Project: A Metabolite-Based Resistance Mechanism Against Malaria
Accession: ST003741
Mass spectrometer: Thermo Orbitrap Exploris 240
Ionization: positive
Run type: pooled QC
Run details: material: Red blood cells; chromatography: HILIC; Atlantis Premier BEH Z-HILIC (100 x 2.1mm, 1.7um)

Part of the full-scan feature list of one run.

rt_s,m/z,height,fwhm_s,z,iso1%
725,175.1437,2.7e5,7,1,8
725,619.3522,1.3e5,30,-,-
725,504.1229,1.2e5,9,-,-
725,211.0035,6.1e4,9,-,-
726,110.0710,2.2e5,9,-,-
726,178.0583,1.4e5,9,-,-
726,258.0015,1.2e5,11,-,-
726,274.1029,1.0e5,8,-,-
726,206.0245,7.3e4,9,-,-
727,254.9933,4.3e5,9,1,8
727,115.0878,1.3e5,9,-,-
728,261.0134,1.0e5,10,-,-
728,111.0550,9.3e4,15,-,-
729,490.2498,1.1e5,8,1,30
729,891.0579,9.5e4,7,-,-
730,83.0601,2.0e5,463,-,-
730,130.0860,1.7e5,12,-,-
730,190.1567,1.2e5,10,-,-
730,841.5002,9.0e4,6,-,-
731,797.1595,1.3e5,4,-,-
733,189.1651,1.2e5,9,-,-
733,73.7904,9.0e4,11,-,-
733,841.6117,7.8e4,18,-,-
734,194.1171,3.2e5,6,-,-
734,799.2107,6.3e4,6,-,-
735,574.0935,7.7e4,10,-,-
736,206.6532,8.6e4,14,-,-
736,73.9023,8.0e4,4,-,-
736,841.7219,7.3e4,9,-,-
737,114.0659,3.4e5,27,-,-
738,797.0528,1.6e5,14,-,-
738,425.1959,1.4e5,7,1,24
738,797.1055,1.2e5,22,-,-
738,702.0718,9.8e4,10,1,28
738,796.9998,9.4e4,8,-,-
738,375.1980,8.4e4,6,-,-
738,383.1489,8.1e4,6,-,-
738,683.0886,7.1e4,7,2,60
738,292.0576,6.2e4,6,-,-
739,195.1224,3.1e5,205,-,-
